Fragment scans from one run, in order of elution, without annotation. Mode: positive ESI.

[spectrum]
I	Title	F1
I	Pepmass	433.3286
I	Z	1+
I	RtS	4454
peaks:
275.052 [999]
289.130 [892]
141.088 [602]
127.045 [588]
320.880 [336]
85.100 [325]
293.139 [252]
307.148 [234]
322.927 [218]
415.357 [167]
148.952 [164]
99.081 [149]
288.226 [86]
319.069 [47]
416.299 [35]
211.016 [35]
373.307 [30]
414.394 [29]
167.035 [29]
208.992 [29]
397.409 [24]
375.329 [20]

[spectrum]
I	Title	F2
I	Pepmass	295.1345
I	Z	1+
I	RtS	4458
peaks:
277.211 [999]
237.094 [324]
259.254 [133]
207.068 [114]
123.123 [105]
235.158 [94]
249.230 [79]
253.153 [78]
267.207 [73]
278.243 [66]
239.228 [64]
177.167 [60]
179.197 [52]
221.228 [51]
263.234 [48]
193.184 [42]
181.104 [42]
137.051 [41]
195.177 [40]
157.143 [34]
113.097 [30]
165.104 [29]

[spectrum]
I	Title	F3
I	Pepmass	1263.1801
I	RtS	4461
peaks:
1246.338 [999]
1245.312 [251]
1244.496 [115]
1232.951 [60]
954.056 [59]
409.370 [51]
475.471 [48]
667.762 [43]
517.463 [43]
755.866 [41]
491.556 [40]
543.532 [40]
489.544 [40]
1096.161 [39]
687.802 [37]
871.962 [37]
463.520 [35]
577.654 [34]
1090.205 [33]
1227.310 [33]
545.618 [32]
477.470 [29]

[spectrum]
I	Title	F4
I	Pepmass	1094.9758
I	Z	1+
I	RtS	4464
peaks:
1077.307 [999]
1078.239 [811]
1076.553 [761]
773.797 [517]
793.943 [197]
1049.898 [164]
1059.120 [161]
821.945 [155]
711.670 [121]
1035.266 [98]
899.584 [96]
1060.277 [96]
1033.241 [83]
599.881 [78]
995.188 [74]
797.892 [70]
964.404 [70]
1034.263 [62]
1079.696 [62]
1032.153 [59]
795.795 [57]
287.294 [55]

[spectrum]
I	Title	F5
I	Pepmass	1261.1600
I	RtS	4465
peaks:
1243.320 [999]
1201.313 [393]
1173.289 [300]
1225.622 [239]
1244.318 [185]
1219.363 [152]
1216.905 [134]
1226.460 [113]
1242.405 [99]
1167.412 [86]
839.089 [75]
367.339 [73]
990.882 [72]
1203.494 [68]
1047.403 [65]
1218.243 [64]
1231.108 [63]
1162.336 [61]
1147.157 [59]
939.719 [57]
1020.923 [54]
802.671 [48]

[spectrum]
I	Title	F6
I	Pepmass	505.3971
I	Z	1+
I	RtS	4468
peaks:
487.413 [999]
488.505 [236]
447.320 [142]
469.518 [135]
445.463 [128]
460.431 [100]
497.092 [73]
463.519 [66]
123.107 [55]
429.421 [55]
283.335 [49]
417.449 [45]
461.223 [42]
459.495 [40]
347.341 [36]
442.408 [35]
431.353 [34]
333.170 [33]
151.126 [28]
379.389 [28]
455.773 [28]
153.089 [27]

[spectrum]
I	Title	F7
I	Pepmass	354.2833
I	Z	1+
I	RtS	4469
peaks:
103.064 [999]
175.060 [716]
337.226 [302]
335.285 [18]
294.231 [11]

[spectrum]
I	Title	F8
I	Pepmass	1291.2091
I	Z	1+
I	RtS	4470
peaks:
1273.531 [999]
1272.423 [488]
1231.289 [418]
1036.516 [199]
1229.347 [192]
1255.559 [161]
1233.431 [141]
1203.346 [134]
1175.369 [94]
1245.485 [92]
1163.307 [86]
1262.164 [83]
1256.877 [73]
1234.665 [73]
1150.395 [71]
1222.263 [66]
1079.120 [65]
1275.502 [64]
1246.685 [62]
1205.195 [62]
1217.592 [61]
1181.559 [59]

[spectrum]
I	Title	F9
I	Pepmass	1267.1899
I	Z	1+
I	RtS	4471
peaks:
1250.248 [999]
1249.393 [384]
1125.986 [131]
1237.169 [108]
1204.492 [99]
503.586 [93]
1248.470 [81]
1207.495 [76]
1093.715 [76]
1219.392 [75]
553.858 [72]
483.560 [72]
775.636 [64]
1068.140 [64]
548.541 [63]
1167.338 [61]
1058.150 [61]
1046.177 [60]
1171.853 [60]
924.124 [60]
915.181 [60]
1158.908 [58]

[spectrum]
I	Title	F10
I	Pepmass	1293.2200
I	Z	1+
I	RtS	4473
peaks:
1275.439 [999]
1041.909 [424]
1274.713 [336]
1109.778 [208]
1083.903 [154]
1233.418 [153]
1260.701 [112]
1039.929 [107]
1276.327 [102]
1191.356 [99]
1248.522 [94]
1219.523 [94]
1081.986 [93]
1232.488 [87]
1195.423 [82]
1098.406 [81]
942.679 [80]
1179.408 [76]
1246.582 [70]
969.191 [68]
1096.048 [66]
1115.713 [66]

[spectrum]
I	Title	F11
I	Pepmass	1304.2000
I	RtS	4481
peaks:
1286.357 [999]
1244.441 [253]
1287.155 [205]
1272.595 [97]
1269.243 [95]
1173.787 [74]
1259.446 [67]
1285.354 [64]
1141.279 [63]
1262.651 [59]
998.365 [58]
836.937 [53]
970.192 [53]
1215.719 [52]
1230.484 [51]
1246.639 [51]
821.928 [50]
1261.466 [48]
1124.233 [48]
1158.042 [47]
1287.862 [45]
1013.908 [44]

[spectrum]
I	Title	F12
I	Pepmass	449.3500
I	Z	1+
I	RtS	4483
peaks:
290.151 [999]
291.114 [937]
141.066 [788]
431.369 [676]
142.093 [653]
289.140 [391]
309.156 [386]
308.161 [283]
143.095 [197]
99.082 [194]
100.068 [104]
389.326 [94]
413.334 [90]
432.346 [83]
391.349 [83]
433.170 [80]
149.008 [73]
403.374 [72]
430.354 [63]
307.248 [47]
361.413 [43]
150.005 [42]

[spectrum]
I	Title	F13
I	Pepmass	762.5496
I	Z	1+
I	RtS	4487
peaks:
663.490 [999]
184.026 [425]
744.858 [93]
607.430 [72]
745.844 [71]
744.043 [61]
577.558 [55]
664.420 [32]
717.893 [30]
184.862 [24]
699.779 [23]
727.040 [22]
702.640 [19]
281.134 [15]
621.788 [12]
727.966 [12]
645.807 [11]
704.667 [11]
716.960 [10]
506.355 [10]

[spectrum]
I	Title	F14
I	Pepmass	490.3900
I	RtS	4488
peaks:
472.378 [999]
445.207 [892]
391.265 [778]
473.285 [534]
430.360 [217]
455.372 [198]
427.278 [186]
432.415 [168]
409.331 [123]
471.529 [122]
454.684 [101]
431.517 [83]
413.284 [77]
123.094 [76]
177.163 [71]
360.325 [69]
437.414 [69]
416.336 [60]
474.245 [60]
139.077 [58]
295.202 [57]
402.193 [57]

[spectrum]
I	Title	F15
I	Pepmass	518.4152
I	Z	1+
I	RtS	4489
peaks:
501.424 [999]
502.281 [269]
461.449 [182]
459.276 [125]
474.394 [125]
420.375 [117]
500.509 [99]
473.656 [91]
503.244 [83]
483.396 [75]
387.245 [70]
462.338 [59]
417.314 [54]
431.274 [53]
281.093 [52]
443.317 [46]
460.346 [46]
313.077 [46]
445.373 [45]
195.091 [44]
456.334 [43]
181.173 [42]

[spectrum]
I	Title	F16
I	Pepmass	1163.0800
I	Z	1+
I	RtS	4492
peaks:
861.931 [999]
889.894 [838]
1145.298 [62]
918.033 [45]
862.652 [36]
1146.292 [33]
1144.469 [26]
890.965 [16]
1153.989 [11]

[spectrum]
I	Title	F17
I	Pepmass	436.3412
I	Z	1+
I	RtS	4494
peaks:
391.312 [999]
100.109 [398]
418.390 [136]
417.404 [45]
419.346 [40]
373.155 [25]
324.983 [23]
323.089 [20]
376.386 [19]
400.457 [18]
123.057 [16]
324.114 [15]
337.173 [14]
401.320 [14]
378.385 [14]
380.342 [12]
113.134 [10]

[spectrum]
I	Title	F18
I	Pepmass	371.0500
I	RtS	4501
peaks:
328.997 [999]
355.088 [657]
259.165 [378]
353.171 [321]
194.984 [226]
241.194 [124]
146.999 [119]
129.000 [104]
294.998 [103]
352.284 [83]
311.021 [82]
268.748 [66]
354.252 [58]
325.294 [46]
244.270 [43]
283.070 [33]
100.097 [31]
161.093 [31]
203.088 [31]
111.034 [29]
313.130 [29]
287.009 [28]

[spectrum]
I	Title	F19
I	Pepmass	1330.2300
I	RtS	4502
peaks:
1312.450 [999]
1270.085 [215]
1272.375 [124]
1311.637 [123]
1228.557 [101]
1283.463 [99]
620.604 [87]
1274.354 [80]
1220.375 [78]
1313.246 [77]
921.883 [76]
958.054 [75]
1313.921 [72]
1188.315 [65]
747.630 [63]
1225.853 [63]
1200.910 [61]
405.347 [61]
1227.472 [60]
1094.058 [59]
497.525 [59]
1036.206 [59]

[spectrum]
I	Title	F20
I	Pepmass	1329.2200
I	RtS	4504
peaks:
1311.363 [999]
1312.190 [309]
1310.759 [216]
1269.386 [111]
953.162 [101]
1304.704 [98]
1020.051 [86]
1313.026 [84]
1277.416 [73]
1301.495 [70]
795.046 [68]
1270.409 [66]
741.873 [61]
1271.815 [57]
1175.244 [55]
967.115 [55]
1264.076 [52]
1028.927 [49]
313.353 [48]
1025.591 [46]
1154.184 [45]
1126.949 [44]

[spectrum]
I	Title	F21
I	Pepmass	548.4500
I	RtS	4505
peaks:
530.489 [999]
531.405 [443]
449.425 [372]
503.499 [171]
475.449 [163]
529.776 [153]
448.452 [130]
418.350 [121]
306.197 [121]
513.483 [107]
489.418 [100]
488.422 [97]
490.535 [84]
485.378 [84]
122.974 [77]
502.553 [72]
305.081 [72]
504.535 [54]
467.358 [51]
474.412 [51]
447.721 [48]
169.056 [47]

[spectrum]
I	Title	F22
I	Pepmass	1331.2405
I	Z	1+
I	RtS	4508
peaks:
1316.381 [999]
1315.717 [235]
1234.497 [96]
1080.133 [87]
1317.126 [79]
354.411 [76]
682.777 [75]
465.452 [70]
1166.293 [67]
1092.169 [66]
1160.396 [64]
1056.213 [62]
749.868 [58]
819.020 [57]
620.690 [56]
844.936 [54]
409.504 [53]
893.125 [52]
681.680 [52]
1192.292 [52]
987.299 [52]
348.339 [51]

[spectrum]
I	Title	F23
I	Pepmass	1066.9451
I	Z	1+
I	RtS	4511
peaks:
1049.985 [999]
1049.175 [777]
793.854 [312]
1007.156 [220]
1048.168 [153]
1024.357 [108]
537.506 [104]
900.069 [98]
603.629 [93]
1009.153 [80]
837.142 [76]
951.352 [69]
559.948 [64]
1025.457 [64]
1023.110 [61]
669.616 [60]
1036.060 [56]
978.053 [51]
1032.086 [51]
1029.873 [46]
873.871 [45]
703.619 [45]

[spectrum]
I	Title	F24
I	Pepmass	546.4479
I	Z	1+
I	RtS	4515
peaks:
447.363 [999]
529.396 [248]
528.462 [131]
446.430 [50]
483.360 [34]
486.518 [32]
156.181 [24]
527.659 [22]
489.408 [20]
307.209 [18]
501.516 [18]
465.346 [17]
352.309 [17]
319.153 [16]
416.293 [16]
209.180 [16]
472.409 [14]
411.341 [13]
511.462 [11]
470.532 [11]
384.416 [10]

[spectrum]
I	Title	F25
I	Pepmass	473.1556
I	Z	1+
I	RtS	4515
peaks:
195.035 [999]
237.081 [404]
116.967 [216]
417.216 [59]
103.075 [50]
361.155 [27]
100.112 [21]
134.977 [21]
135.114 [13]
227.225 [11]
257.318 [11]

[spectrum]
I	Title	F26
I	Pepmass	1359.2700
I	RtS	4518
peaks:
1341.577 [999]
1218.079 [360]
1086.940 [340]
1299.271 [330]
1271.630 [233]
1297.652 [219]
1083.863 [205]
1107.048 [195]
1173.400 [162]
1149.713 [160]
1342.665 [154]
1131.199 [152]
1329.150 [141]
1313.736 [123]
1088.871 [121]
1330.457 [121]
1213.110 [120]
1277.961 [115]
1097.118 [109]
1323.688 [96]
1315.706 [68]
1317.531 [67]

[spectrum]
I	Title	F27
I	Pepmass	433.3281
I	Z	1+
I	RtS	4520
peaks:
289.106 [999]
275.157 [954]
141.080 [709]
127.062 [615]
85.118 [361]
320.919 [316]
307.195 [290]
293.175 [282]
322.907 [280]
99.124 [197]
148.992 [175]
415.361 [175]
416.369 [61]
319.007 [48]
414.501 [44]
167.034 [40]
321.987 [29]
210.886 [28]
373.367 [24]
370.318 [23]
397.470 [21]
387.315 [18]

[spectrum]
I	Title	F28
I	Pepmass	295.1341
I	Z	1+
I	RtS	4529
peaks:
277.185 [999]
237.075 [535]
207.014 [223]
259.190 [119]
278.169 [108]
235.185 [108]
267.066 [86]
249.218 [83]
177.178 [67]
149.154 [65]
253.208 [61]
137.123 [60]
179.167 [56]
123.125 [51]
221.067 [46]
193.162 [44]
238.103 [39]
157.086 [35]
195.076 [30]
165.174 [30]
109.149 [28]
219.211 [28]

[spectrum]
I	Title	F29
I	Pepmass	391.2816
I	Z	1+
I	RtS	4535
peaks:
279.064 [999]
148.947 [949]
113.081 [325]
166.954 [220]
261.145 [169]
373.269 [111]
233.130 [25]
374.276 [25]
289.202 [17]
279.926 [15]
333.291 [13]
247.129 [12]
345.287 [10]
346.269 [10]

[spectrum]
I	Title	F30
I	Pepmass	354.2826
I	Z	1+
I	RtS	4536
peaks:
103.029 [999]
175.047 [691]
337.234 [305]
336.409 [81]
335.347 [19]
100.104 [15]
119.116 [10]

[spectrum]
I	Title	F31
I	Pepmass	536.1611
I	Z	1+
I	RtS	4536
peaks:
299.060 [999]
281.050 [750]
149.044 [588]
415.034 [466]
344.974 [243]
359.026 [153]
100.112 [127]
167.054 [120]
221.083 [115]
341.016 [101]
223.062 [93]
326.964 [56]
239.093 [45]
417.855 [36]
225.041 [35]
147.065 [32]
355.067 [23]
503.108 [23]
476.867 [20]
123.116 [19]
109.101 [13]
358.847 [12]

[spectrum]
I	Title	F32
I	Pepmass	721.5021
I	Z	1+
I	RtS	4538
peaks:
703.641 [999]
661.543 [517]
184.014 [319]
685.894 [173]
663.435 [173]
704.614 [133]
677.677 [115]
185.106 [97]
702.956 [93]
589.546 [86]
578.652 [85]
533.509 [75]
664.387 [70]
595.466 [69]
197.067 [67]
607.545 [65]
591.503 [64]
475.386 [63]
423.180 [63]
455.440 [63]
647.249 [62]
551.707 [60]

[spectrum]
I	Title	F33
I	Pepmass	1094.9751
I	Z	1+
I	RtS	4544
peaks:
1078.187 [999]
1077.306 [506]
821.860 [259]
793.882 [223]
1076.243 [153]
537.551 [101]
631.829 [73]
927.944 [54]
413.470 [47]
361.446 [45]
387.374 [43]
1035.176 [42]
697.867 [35]
1053.429 [34]
1022.167 [33]
1038.358 [31]
685.655 [29]
617.585 [27]
1019.068 [26]
737.794 [25]
1050.329 [25]
269.289 [24]

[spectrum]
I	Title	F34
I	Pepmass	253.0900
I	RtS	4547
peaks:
168.983 [999]
108.926 [794]
132.962 [242]
126.936 [152]
211.029 [150]
116.967 [89]
100.112 [82]
195.034 [63]
150.972 [53]
109.101 [43]
149.131 [38]
95.085 [36]
123.080 [31]
211.152 [30]
123.116 [28]
217.157 [27]
177.126 [27]
121.100 [26]
195.101 [26]
235.164 [26]
107.085 [20]
150.954 [20]

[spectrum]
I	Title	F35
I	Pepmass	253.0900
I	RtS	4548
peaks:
210.967 [999]
235.115 [586]
193.036 [158]
195.060 [155]
217.136 [128]
169.015 [89]
207.134 [55]
123.106 [38]
151.053 [36]
197.097 [34]
236.147 [32]
155.060 [29]
177.061 [28]
225.155 [26]
165.029 [24]
111.153 [23]
181.166 [23]
183.104 [22]
189.189 [21]
137.076 [21]
138.989 [21]
163.160 [19]

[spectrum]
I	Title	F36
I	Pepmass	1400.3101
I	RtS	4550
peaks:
1383.477 [999]
1382.566 [589]
531.524 [358]
1363.937 [322]
1158.983 [312]
628.579 [258]
1312.439 [233]
734.878 [224]
696.787 [215]
874.979 [208]
1227.490 [188]
841.327 [188]
839.002 [186]
473.457 [180]
413.336 [180]
1338.587 [169]
849.062 [168]
492.603 [167]
1153.990 [164]
952.069 [162]
748.843 [159]
1346.066 [149]

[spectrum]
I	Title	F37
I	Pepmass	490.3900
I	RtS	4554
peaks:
472.397 [999]
391.312 [913]
445.474 [516]
473.425 [396]
430.466 [219]
455.386 [120]
427.369 [119]
432.362 [93]
481.886 [76]
454.476 [67]
426.394 [56]
307.237 [56]
373.253 [55]
137.163 [53]
433.492 [52]
453.751 [49]
471.059 [45]
460.505 [45]
461.279 [45]
255.216 [43]
167.091 [43]
169.072 [43]

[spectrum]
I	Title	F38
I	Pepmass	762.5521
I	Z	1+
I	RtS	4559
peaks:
663.460 [999]
183.969 [448]
744.703 [104]
607.439 [99]
577.535 [50]
745.737 [42]
743.760 [27]
702.616 [27]
184.934 [26]
664.530 [22]
717.785 [19]
621.586 [12]
716.672 [11]

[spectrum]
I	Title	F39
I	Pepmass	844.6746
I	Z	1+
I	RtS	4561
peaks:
184.005 [999]
826.856 [240]
659.730 [79]
827.898 [60]
826.062 [52]
573.647 [38]
784.775 [31]
185.040 [28]
809.783 [24]
808.902 [22]
786.734 [22]
810.770 [20]
598.314 [16]
523.380 [16]
703.906 [15]
599.559 [14]
755.733 [14]
547.548 [13]
785.615 [12]
663.591 [12]
606.501 [11]
658.860 [11]

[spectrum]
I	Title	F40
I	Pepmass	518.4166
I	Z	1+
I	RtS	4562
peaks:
501.510 [999]
502.546 [185]
500.814 [153]
461.366 [126]
459.378 [123]
474.340 [95]
443.399 [94]
420.365 [94]
445.215 [83]
473.578 [74]
483.479 [70]
510.912 [63]
431.443 [62]
503.284 [57]
281.068 [56]
389.283 [55]
387.344 [48]
313.264 [46]
477.484 [44]
179.148 [43]
484.366 [43]
475.436 [42]

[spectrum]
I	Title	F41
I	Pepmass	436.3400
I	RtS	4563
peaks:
391.292 [999]
100.112 [597]
418.382 [170]
417.414 [65]
419.364 [49]
324.983 [41]
391.918 [38]
337.322 [36]
376.288 [27]
323.028 [26]
401.373 [25]
378.402 [23]
324.057 [19]
306.211 [16]
103.084 [15]
389.775 [15]
379.444 [14]
373.360 [14]
400.445 [13]
99.090 [11]
380.362 [11]
427.909 [11]

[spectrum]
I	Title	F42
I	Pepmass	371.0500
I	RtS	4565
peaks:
328.994 [999]
355.068 [913]
259.140 [553]
353.247 [396]
194.977 [246]
128.986 [197]
241.141 [184]
147.004 [168]
352.428 [123]
294.974 [121]
311.175 [95]
354.221 [89]
355.786 [66]
325.355 [56]
283.135 [53]
269.020 [48]
161.065 [43]
328.207 [42]
268.325 [42]
260.090 [39]
111.113 [38]
335.277 [37]

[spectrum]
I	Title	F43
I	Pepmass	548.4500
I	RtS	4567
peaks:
530.532 [999]
531.516 [524]
449.396 [495]
488.421 [219]
448.399 [197]
490.404 [176]
418.355 [172]
503.534 [163]
529.599 [124]
475.540 [120]
512.565 [110]
306.223 [105]
489.395 [88]
513.376 [84]
493.404 [81]
474.519 [72]
487.781 [63]
305.273 [62]
431.479 [60]
539.293 [57]
485.519 [57]
335.328 [57]

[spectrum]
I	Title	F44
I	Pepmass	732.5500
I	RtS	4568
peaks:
183.966 [999]
714.716 [152]
715.645 [145]
672.695 [39]
713.969 [29]
674.597 [29]
591.701 [26]
496.336 [23]
697.691 [16]
364.353 [16]
687.772 [15]
633.622 [14]
634.664 [13]
547.544 [13]
604.399 [11]
560.478 [11]
654.631 [10]
618.525 [10]

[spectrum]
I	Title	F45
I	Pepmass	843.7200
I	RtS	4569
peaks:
184.004 [999]
825.834 [583]
825.158 [91]
826.797 [62]
658.627 [55]
755.629 [36]
807.842 [31]
769.556 [30]
783.448 [30]
782.080 [28]
786.656 [25]
785.810 [25]
185.053 [23]
784.068 [20]
629.530 [19]
741.744 [18]
801.275 [17]
729.627 [16]
725.734 [12]
815.845 [12]
463.349 [12]
559.728 [12]

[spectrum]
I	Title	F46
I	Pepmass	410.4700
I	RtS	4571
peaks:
392.315 [999]
393.344 [400]
216.981 [200]
350.284 [192]
100.067 [191]
374.303 [155]
311.195 [129]
365.202 [122]
375.341 [103]
369.274 [90]
123.083 [87]
353.279 [64]
293.236 [63]
352.436 [60]
111.120 [54]
280.247 [52]
351.175 [52]
347.296 [47]
364.340 [47]
297.269 [44]
279.270 [40]
332.242 [35]

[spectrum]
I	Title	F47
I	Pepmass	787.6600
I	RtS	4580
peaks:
184.002 [999]
769.767 [496]
768.995 [87]
770.717 [87]
184.918 [66]
751.835 [42]
729.783 [39]
727.715 [35]
669.680 [31]
728.799 [25]
533.193 [21]
531.572 [19]
392.396 [18]
725.761 [18]
741.805 [17]
711.582 [17]
752.859 [16]
393.438 [16]
657.551 [15]
602.621 [14]
709.876 [14]
755.489 [13]

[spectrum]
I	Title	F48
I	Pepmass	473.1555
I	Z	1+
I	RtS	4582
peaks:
195.035 [999]
237.081 [402]
116.967 [193]
417.217 [81]
103.075 [73]
100.111 [41]
361.155 [40]
134.978 [23]
305.093 [18]
341.156 [16]
111.878 [14]
124.926 [12]
167.824 [11]
373.029 [11]

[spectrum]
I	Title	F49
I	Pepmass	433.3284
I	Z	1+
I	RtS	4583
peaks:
275.088 [999]
289.075 [969]
127.070 [642]
141.055 [585]
320.906 [452]
85.112 [351]
293.169 [299]
322.998 [294]
307.170 [265]
415.418 [235]
148.965 [199]
99.099 [152]
414.408 [54]
416.349 [48]
373.280 [46]
210.920 [40]
375.317 [38]
318.934 [38]
208.993 [32]
322.093 [23]
345.216 [22]
323.755 [16]

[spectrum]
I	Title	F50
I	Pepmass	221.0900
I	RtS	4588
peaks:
221.087 [999]
118.983 [694]
161.030 [457]
179.040 [170]
104.967 [73]
116.967 [53]
132.999 [41]
102.952 [32]
136.993 [19]
90.952 [16]
161.095 [8]
203.142 [8]
179.105 [8]

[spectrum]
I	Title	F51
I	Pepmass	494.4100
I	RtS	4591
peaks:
449.347 [999]
439.196 [420]
448.343 [204]
476.431 [173]
477.326 [81]
259.009 [43]
459.348 [41]
434.465 [34]
458.394 [32]
450.383 [27]
383.221 [25]
395.317 [23]
436.401 [21]
475.560 [19]
440.167 [16]
431.176 [15]
364.305 [15]
432.369 [14]
452.422 [10]

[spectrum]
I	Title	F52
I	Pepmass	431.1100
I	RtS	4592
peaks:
320.932 [999]
318.953 [539]
237.070 [480]
413.325 [250]
343.120 [180]
208.923 [105]
321.975 [87]
210.955 [74]
342.109 [70]
371.241 [60]
412.354 [55]
320.052 [45]
373.329 [39]
273.246 [29]
125.092 [29]
289.301 [27]
414.334 [27]
385.331 [27]
341.147 [25]
389.237 [24]
99.107 [22]
311.282 [20]

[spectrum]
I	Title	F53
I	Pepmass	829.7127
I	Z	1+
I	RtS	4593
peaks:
184.025 [999]
811.830 [585]
688.804 [121]
812.632 [99]
770.681 [76]
810.880 [72]
769.815 [58]
793.676 [55]
771.751 [34]
699.540 [29]
755.655 [26]
712.568 [24]
768.045 [22]
185.117 [21]
643.778 [21]
573.599 [21]
794.726 [21]
641.548 [20]
599.649 [20]
685.586 [20]
787.065 [19]
571.460 [18]

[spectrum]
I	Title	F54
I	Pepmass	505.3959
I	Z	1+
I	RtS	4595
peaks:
487.556 [999]
488.458 [215]
447.418 [209]
460.416 [166]
469.532 [153]
445.357 [102]
417.390 [100]
431.487 [99]
429.389 [93]
347.199 [79]
461.299 [78]
486.513 [77]
497.111 [76]
195.119 [75]
459.472 [70]
265.185 [67]
377.227 [64]
489.291 [63]
362.296 [63]
470.351 [60]
332.232 [50]
317.347 [48]

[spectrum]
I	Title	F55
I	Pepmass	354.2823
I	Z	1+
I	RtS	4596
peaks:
103.073 [999]
175.071 [719]
337.225 [303]
336.393 [76]
335.219 [19]

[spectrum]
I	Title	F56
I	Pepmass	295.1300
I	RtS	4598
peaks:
277.233 [999]
237.064 [724]
207.012 [206]
235.117 [146]
259.260 [141]
253.148 [90]
149.137 [89]
123.032 [77]
221.148 [71]
278.324 [53]
249.227 [52]
179.083 [49]
137.152 [49]
157.065 [47]
267.257 [45]
165.138 [41]
237.933 [39]
181.156 [38]
276.244 [37]
239.221 [34]
159.143 [34]
183.157 [32]

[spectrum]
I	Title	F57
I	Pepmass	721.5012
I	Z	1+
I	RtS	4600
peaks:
703.714 [999]
184.045 [706]
661.500 [558]
676.768 [219]
663.495 [186]
704.603 [185]
185.032 [175]
702.784 [150]
647.653 [136]
687.390 [131]
685.778 [130]
689.606 [114]
605.482 [100]
385.273 [94]
591.615 [87]
658.894 [80]
515.376 [79]
665.639 [79]
485.516 [77]
597.655 [75]
623.656 [70]
507.526 [70]

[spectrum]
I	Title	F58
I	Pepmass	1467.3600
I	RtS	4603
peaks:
1449.469 [999]
733.997 [334]
1315.735 [272]
1409.523 [255]
749.734 [233]
1412.952 [232]
735.850 [229]
1258.456 [199]
969.083 [171]
1451.067 [167]
1432.693 [148]
1367.021 [136]
1225.155 [121]
1346.944 [112]
1215.054 [89]
1122.288 [88]
1204.610 [82]
683.970 [63]
590.498 [62]
1303.526 [56]

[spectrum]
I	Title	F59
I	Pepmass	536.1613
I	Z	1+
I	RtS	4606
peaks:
299.060 [999]
281.049 [805]
149.044 [583]
415.034 [391]
344.974 [260]
359.026 [142]
167.054 [134]
100.112 [115]
221.083 [105]
223.062 [101]
341.016 [99]
326.964 [74]
239.093 [61]
417.854 [51]
225.042 [46]
147.065 [45]
355.067 [28]
476.868 [24]
283.027 [16]
109.100 [14]
503.101 [13]
95.085 [10]

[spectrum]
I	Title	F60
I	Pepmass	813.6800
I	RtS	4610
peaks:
183.981 [999]
795.770 [293]
628.589 [170]
753.530 [37]
794.917 [32]
627.574 [17]
754.609 [16]
755.663 [14]
796.708 [13]
728.639 [12]
777.845 [12]
751.767 [11]
778.686 [11]
185.002 [10]
683.506 [10]

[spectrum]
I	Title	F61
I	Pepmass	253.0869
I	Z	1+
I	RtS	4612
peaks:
211.017 [999]
235.207 [519]
195.055 [183]
193.038 [160]
217.224 [109]
169.066 [83]
197.233 [45]
211.844 [45]
207.253 [41]
179.213 [28]
236.191 [22]
175.188 [21]
123.144 [21]
196.052 [20]
165.115 [18]
155.183 [17]
151.178 [17]
194.114 [16]
153.134 [16]
209.237 [15]
137.179 [15]
147.139 [14]

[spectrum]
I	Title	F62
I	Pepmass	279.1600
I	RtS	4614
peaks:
205.067 [999]
261.194 [561]
148.988 [189]
166.990 [107]
243.193 [93]
219.231 [89]
221.215 [84]
233.204 [63]
262.132 [59]
237.190 [47]
223.169 [47]
123.117 [40]
251.231 [35]
222.257 [33]
195.100 [28]
177.178 [26]
165.149 [25]
109.053 [25]
173.101 [23]
179.152 [22]
209.244 [20]
139.130 [19]

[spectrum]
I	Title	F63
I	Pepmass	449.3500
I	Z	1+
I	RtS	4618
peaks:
291.098 [999]
290.106 [837]
431.349 [664]
141.013 [642]
142.080 [542]
289.101 [320]
309.138 [299]
308.130 [250]
85.059 [227]
99.101 [191]
143.080 [144]
432.344 [109]
433.214 [102]
389.392 [101]
391.354 [75]
307.276 [61]
149.056 [53]
361.395 [49]
150.049 [49]
413.429 [45]
150.942 [39]
319.169 [34]

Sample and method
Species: Mus musculus
Mass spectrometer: LTQ Orbitrap Velos
Study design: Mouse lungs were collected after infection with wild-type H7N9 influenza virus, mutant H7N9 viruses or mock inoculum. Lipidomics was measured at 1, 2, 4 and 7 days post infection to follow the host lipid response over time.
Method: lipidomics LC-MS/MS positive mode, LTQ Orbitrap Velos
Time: 7 days
Material: lung
Data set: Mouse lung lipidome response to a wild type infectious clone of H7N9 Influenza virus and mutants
